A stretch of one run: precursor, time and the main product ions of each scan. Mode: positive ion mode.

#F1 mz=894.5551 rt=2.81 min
Large [over 33%]: 74.0971 / 183.1625 / 185.1596
Medium [8 to 33%]: 147.1859 / 303.3346 / 401.2954 / 403.2917
Small [up to 8%]: 238.1553 / 292.2286 / 405.2866 / 596.2195

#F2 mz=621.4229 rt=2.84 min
Large [over 33%]: 74.0971 / 183.1624
Medium [8 to 33%]: 147.1855 / 185.1596
Small [up to 8%]: 216.7788

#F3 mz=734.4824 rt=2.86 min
Large [over 33%]: 74.0971 / 183.1624 / 185.1594
Medium [8 to 33%]: 147.1858
Small [up to 8%]: 139.1794 / 210.1181 / 223.1704 / 223.8923 / 272.8748 / 294.2259 / 526.9232

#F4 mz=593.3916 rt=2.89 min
Large [over 33%]: 74.0970 / 183.1624
Medium [8 to 33%]: 185.1593 / 216.7707 / 216.7955
Small [up to 8%]: 50.0311 / 69.9214 / 85.8676 / 119.1458 / 147.1854 / 222.0719 / 258.7959 / 303.3196 / 522.4686

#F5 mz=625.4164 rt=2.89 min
Large [over 33%]: 74.0971 / 185.1592
Medium [8 to 33%]: 147.1857 / 183.1623
Small [up to 8%]: 145.9828 / 249.9257 / 303.3324 / 467.7423 / 525.7529

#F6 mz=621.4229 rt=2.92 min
Large [over 33%]: 74.0970 / 183.1624
Medium [8 to 33%]: 147.1857 / 185.1591
Small [up to 8%]: 303.3265

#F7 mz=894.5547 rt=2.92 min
Large [over 33%]: 74.0971 / 183.1624
Medium [8 to 33%]: 147.1856 / 185.1592 / 401.2937 / 403.2910
Small [up to 8%]: 90.0831 / 213.0889 / 224.2721 / 292.2272 / 294.2253 / 332.9598 / 467.4730 / 825.7256

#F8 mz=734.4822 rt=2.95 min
Large [over 33%]: 74.0971 / 183.1626 / 185.1593
Medium [8 to 33%]: 147.1853
Small [up to 8%]: 96.9693 / 119.0517 / 255.9936 / 294.2252 / 310.3250 / 422.2856

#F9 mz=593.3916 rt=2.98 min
Large [over 33%]: 74.0971 / 183.1626
Medium [8 to 33%]: 147.1857 / 185.1595 / 216.7711 / 303.3392
Small [up to 8%]: 358.9695 / 424.9743 / 432.4847

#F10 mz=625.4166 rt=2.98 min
Large [over 33%]: 74.0971 / 185.1592
Medium [8 to 33%]: 183.1624
Small [up to 8%]: 147.1849 / 287.1741

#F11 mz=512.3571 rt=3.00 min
Large [over 33%]: 74.0970
Medium [8 to 33%]: 147.1857 / 183.1631 / 303.3187
Small [up to 8%]: 67.9800 / 107.0040 / 165.9955 / 185.1593 / 435.3921 / 490.4678

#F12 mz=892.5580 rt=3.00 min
Large [over 33%]: 74.0970 / 183.1623
Medium [8 to 33%]: 147.1850 / 185.1594 / 401.2926 / 403.2893
Small [up to 8%]: 65.0126 / 221.0662 / 303.3243 / 658.8186

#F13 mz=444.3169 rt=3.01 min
Large [over 33%]: 74.0971
Medium [8 to 33%]: 57.0707 / 216.9857 / 217.0116
Small [up to 8%]: 135.0653 / 303.3189 / 357.3981

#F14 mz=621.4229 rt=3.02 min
Large [over 33%]: 74.0971 / 183.1624
Medium [8 to 33%]: 185.1593
Small [up to 8%]: 147.1856 / 303.3076

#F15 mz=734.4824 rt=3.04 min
Large [over 33%]: 74.0971 / 183.1624 / 185.1595
Medium [8 to 33%]: 147.1855
Small [up to 8%]: 139.1282 / 184.1671 / 249.9644 / 294.2269 / 296.2220

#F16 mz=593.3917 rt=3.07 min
Large [over 33%]: 74.0970 / 183.1622 / 216.7779
Medium [8 to 33%]: 185.1588
Small [up to 8%]: 56.9935 / 147.1862 / 298.3537 / 303.3114 / 303.3472 / 402.3242 / 505.1208 / 513.9634 / 525.7823

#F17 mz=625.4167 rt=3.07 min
Large [over 33%]: 74.0971 / 185.1593
Medium [8 to 33%]: 147.1853 / 183.1624
Small [up to 8%]: 75.1007 / 224.2745 / 352.0955 / 557.2006

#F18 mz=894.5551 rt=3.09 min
Large [over 33%]: 74.0971 / 183.1626
Medium [8 to 33%]: 147.1857 / 185.1593 / 292.2294 / 401.2940 / 403.2920
Small [up to 8%]: 108.8854 / 220.1359 / 294.2253 / 303.3078 / 303.3396 / 728.3369 / 827.0890

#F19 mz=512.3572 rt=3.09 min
Large [over 33%]: 74.0970
Medium [8 to 33%]: 147.1857 / 183.1625 / 185.1591
Small [up to 8%]: 224.2726 / 322.2689

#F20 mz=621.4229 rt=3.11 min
Large [over 33%]: 74.0971 / 183.1624
Medium [8 to 33%]: 147.1857 / 185.1592

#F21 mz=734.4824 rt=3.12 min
Large [over 33%]: 74.0971 / 183.1624 / 185.1595
Medium [8 to 33%]: 147.1857
Small [up to 8%]: 51.0612 / 105.9083 / 184.1672 / 294.2231 / 303.3382 / 367.7578 / 533.7106

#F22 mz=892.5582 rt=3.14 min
Large [over 33%]: 74.0971 / 183.1624 / 401.2953
Medium [8 to 33%]: 147.1857 / 185.1601 / 403.2900
Small [up to 8%]: 224.2603 / 292.2269 / 397.8895 / 402.0642 / 464.2055

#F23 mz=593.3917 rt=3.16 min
Large [over 33%]: 74.0971 / 183.1624
Medium [8 to 33%]: 147.1857 / 185.1594
Small [up to 8%]: 97.0156 / 130.9083 / 303.3119 / 303.3449 / 314.1955 / 402.9397

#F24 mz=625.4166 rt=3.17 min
Large [over 33%]: 74.0970 / 185.1596
Medium [8 to 33%]: 183.1634
Small [up to 8%]: 147.1855 / 267.7674 / 311.0236 / 438.4332 / 448.8149 / 502.6939

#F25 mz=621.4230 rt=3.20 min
Large [over 33%]: 74.0971 / 183.1624
Medium [8 to 33%]: 147.1857 / 185.1594
Small [up to 8%]: 216.7820

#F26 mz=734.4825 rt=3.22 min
Large [over 33%]: 74.0971 / 183.1623 / 185.1595
Medium [8 to 33%]: 147.1859 / 218.1760
Small [up to 8%]: 57.0704 / 58.9623 / 124.8440 / 268.7787 / 294.2235 / 303.3479 / 340.9362 / 544.3796

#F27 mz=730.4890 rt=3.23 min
Large [over 33%]: 74.0970 / 183.1624
Medium [8 to 33%]: 147.1855 / 185.1592
Small [up to 8%]: 292.2264 / 294.2252 / 401.2921 / 403.2907

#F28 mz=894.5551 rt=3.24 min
Large [over 33%]: 74.0971 / 183.1624 / 185.1596
Medium [8 to 33%]: 147.1861 / 224.0120 / 294.2269 / 401.2954 / 403.2926
Small [up to 8%]: 67.9180 / 110.9173 / 116.8949 / 245.8582 / 292.2280 / 308.8932 / 394.2350 / 702.7410

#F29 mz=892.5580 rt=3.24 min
Large [over 33%]: 74.0971 / 183.1625
Medium [8 to 33%]: 147.1856 / 185.1593 / 292.2281 / 401.2920 / 403.2896
Small [up to 8%]: 67.9524 / 224.2714 / 566.3945 / 862.9678

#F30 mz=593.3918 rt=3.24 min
Large [over 33%]: 74.0970 / 183.1624
Medium [8 to 33%]: 147.1850 / 185.1596
Small [up to 8%]: 202.1555 / 265.9714

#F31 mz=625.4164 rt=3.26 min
Large [over 33%]: 74.0971 / 185.1593 / 216.7701
Medium [8 to 33%]: 183.1618 / 303.3294
Small [up to 8%]: 70.0268 / 147.1854 / 512.2653

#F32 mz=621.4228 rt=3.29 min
Large [over 33%]: 74.0970 / 183.1624
Medium [8 to 33%]: 147.1858 / 185.1595
Small [up to 8%]: 303.3286

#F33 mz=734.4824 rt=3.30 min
Large [over 33%]: 74.0971 / 183.1624 / 185.1594
Medium [8 to 33%]: 147.1856
Small [up to 8%]: 75.1002 / 113.8553 / 114.8397 / 116.8896 / 224.2601 / 311.7801 / 355.0569 / 405.2841

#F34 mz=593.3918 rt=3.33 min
Large [over 33%]: 74.0971 / 183.1623
Medium [8 to 33%]: 147.1857 / 185.1595
Small [up to 8%]: 113.0912 / 191.2010 / 212.0612 / 231.7937 / 242.1911 / 303.3136 / 436.8396

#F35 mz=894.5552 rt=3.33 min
Large [over 33%]: 74.0971 / 183.1625 / 185.1595
Medium [8 to 33%]: 147.1858 / 401.2950 / 403.2910
Small [up to 8%]: 75.0146 / 180.7862 / 197.0273 / 224.0148 / 247.2224 / 252.9633 / 284.9221 / 292.2280 / 303.0272 / 405.2909 / 434.2467 / 472.9395 / 494.1142

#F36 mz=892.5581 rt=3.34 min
Large [over 33%]: 74.0970 / 183.1625
Medium [8 to 33%]: 147.1859 / 185.1604 / 217.8786 / 303.3264 / 401.2936 / 403.2916
Small [up to 8%]: 72.9663 / 160.1951 / 292.2289

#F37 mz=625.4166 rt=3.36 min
Large [over 33%]: 74.0970 / 185.1592
Medium [8 to 33%]: 147.1846 / 183.1627
Small [up to 8%]: 88.9018 / 297.7460 / 495.4985

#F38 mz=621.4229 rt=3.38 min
Large [over 33%]: 74.0971 / 183.1625
Medium [8 to 33%]: 147.1856 / 185.1592

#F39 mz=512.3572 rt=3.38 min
Large [over 33%]: 74.0971
Medium [8 to 33%]: 147.1858 / 183.1628 / 185.1591

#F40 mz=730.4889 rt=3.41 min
Large [over 33%]: 74.0971 / 183.1625
Medium [8 to 33%]: 147.1857 / 185.1595
Small [up to 8%]: 292.2284 / 294.2248

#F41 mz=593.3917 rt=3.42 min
Large [over 33%]: 74.0971 / 183.1625
Medium [8 to 33%]: 147.1853 / 185.1590
Small [up to 8%]: 224.0210 / 240.8547 / 307.2043 / 342.7745 / 401.8543

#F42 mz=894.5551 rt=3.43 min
Large [over 33%]: 74.0970 / 183.1624 / 185.1594
Medium [8 to 33%]: 147.1857 / 217.8763 / 401.2932 / 403.2877
Small [up to 8%]: 95.9271 / 294.2264 / 303.3166 / 405.2876 / 884.3998

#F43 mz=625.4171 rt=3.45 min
Large [over 33%]: 74.0971
Medium [8 to 33%]: 183.1624 / 185.1598
Small [up to 8%]: 100.9209 / 135.8805 / 147.1861 / 337.2762 / 594.7505

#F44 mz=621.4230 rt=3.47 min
Large [over 33%]: 74.0970 / 183.1624
Medium [8 to 33%]: 147.1859 / 185.1591

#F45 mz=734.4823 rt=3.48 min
Large [over 33%]: 74.0970 / 183.1623 / 185.1594
Medium [8 to 33%]: 147.1855
Small [up to 8%]: 68.9461 / 75.1003 / 184.1665 / 294.2245 / 303.3405 / 719.6817

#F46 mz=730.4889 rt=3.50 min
Large [over 33%]: 74.0971 / 183.1624
Medium [8 to 33%]: 147.1859 / 185.1595
Small [up to 8%]: 292.2275 / 294.2254 / 403.2905

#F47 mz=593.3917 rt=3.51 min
Large [over 33%]: 74.0971 / 183.1627 / 216.8828
Medium [8 to 33%]: 147.1862 / 185.1592 / 303.3213
Small [up to 8%]: 89.1228 / 121.1187 / 358.2686 / 435.9221 / 439.2419 / 586.9820

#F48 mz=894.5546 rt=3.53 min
Large [over 33%]: 74.0970 / 183.1622 / 185.1598
Medium [8 to 33%]: 147.1862 / 217.2605 / 303.3294 / 401.2944 / 403.2891
Small [up to 8%]: 229.9458 / 354.8831

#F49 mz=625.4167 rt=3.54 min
Large [over 33%]: 74.0971 / 216.7791
Medium [8 to 33%]: 183.1622 / 185.1593 / 303.3197
Small [up to 8%]: 147.1856 / 153.1045 / 366.3133

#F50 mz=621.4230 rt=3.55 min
Large [over 33%]: 74.0971 / 183.1625
Medium [8 to 33%]: 147.1859 / 185.1595

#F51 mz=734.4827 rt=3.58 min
Large [over 33%]: 74.0971 / 183.1625 / 185.1594
Medium [8 to 33%]: 147.1853
Small [up to 8%]: 85.9310 / 125.0049 / 184.1665 / 268.9629 / 281.3468 / 294.2237 / 303.3090 / 303.3419 / 533.7261

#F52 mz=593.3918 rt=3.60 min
Large [over 33%]: 74.0970 / 183.1624
Medium [8 to 33%]: 147.1853 / 185.1596 / 216.8889
Small [up to 8%]: 94.9245 / 267.9111 / 303.3261 / 404.2528 / 460.7643

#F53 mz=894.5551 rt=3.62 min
Large [over 33%]: 74.0971 / 183.1626
Medium [8 to 33%]: 147.1862 / 185.1590 / 216.7591 / 216.7849 / 292.2283 / 303.3406 / 401.2938 / 403.2934
Small [up to 8%]: 119.1103 / 185.8864 / 188.0908 / 303.3056 / 347.0927

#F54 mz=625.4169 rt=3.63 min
Large [over 33%]: 74.0971 / 185.1596
Medium [8 to 33%]: 147.1860 / 183.1625 / 217.0401 / 303.3347
Small [up to 8%]: 51.0489 / 62.0947 / 67.9991 / 125.8417 / 222.1145 / 284.0963 / 288.3180 / 345.3738

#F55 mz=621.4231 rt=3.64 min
Large [over 33%]: 74.0971 / 183.1625
Medium [8 to 33%]: 147.1856 / 185.1591
Small [up to 8%]: 303.3277

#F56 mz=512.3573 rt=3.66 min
Large [over 33%]: 74.0970
Medium [8 to 33%]: 183.1627 / 217.1717 / 303.3312
Small [up to 8%]: 59.0543 / 67.0990 / 147.1855 / 185.1605 / 217.1974

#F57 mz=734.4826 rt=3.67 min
Large [over 33%]: 74.0971 / 183.1625 / 185.1596
Medium [8 to 33%]: 147.1856 / 218.1857
Small [up to 8%]: 75.1005 / 127.9454 / 240.7249 / 294.2242 / 303.3205

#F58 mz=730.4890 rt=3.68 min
Large [over 33%]: 74.0971 / 183.1625
Medium [8 to 33%]: 147.1857 / 185.1594
Small [up to 8%]: 292.2273 / 294.2238 / 401.2917 / 403.2902

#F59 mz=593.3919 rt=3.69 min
Large [over 33%]: 74.0971 / 183.1624
Medium [8 to 33%]: 147.1863 / 185.1595
Small [up to 8%]: 84.8859 / 298.7410 / 426.6989

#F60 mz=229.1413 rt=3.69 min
Large [over 33%]: 229.1415
Small [up to 8%]: 181.1053 / 186.9560

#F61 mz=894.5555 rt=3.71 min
Large [over 33%]: 74.0971 / 183.1624
Medium [8 to 33%]: 147.1863 / 185.1598 / 217.0296 / 303.3106 / 303.3442 / 401.2955 / 403.2922
Small [up to 8%]: 76.9366 / 292.2297 / 294.2241 / 312.0705 / 829.9989 / 834.4476

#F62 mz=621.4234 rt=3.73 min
Large [over 33%]: 74.0971 / 183.1625
Medium [8 to 33%]: 147.1856 / 185.1595
Small [up to 8%]: 216.7739 / 216.8008 / 303.3204

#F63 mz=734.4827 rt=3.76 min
Large [over 33%]: 74.0971 / 183.1624 / 185.1595
Medium [8 to 33%]: 147.1856
Small [up to 8%]: 55.0458 / 134.8965 / 294.2261 / 297.2719 / 303.3227 / 315.9408 / 364.8069

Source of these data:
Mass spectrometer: Q Exactive HF
Run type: blank
Method: LC-MS/MS positive mode, Q Exactive HF
Dataset: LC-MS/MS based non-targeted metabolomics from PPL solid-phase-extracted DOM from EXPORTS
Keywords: DOM, LC-MS/MS
MassIVE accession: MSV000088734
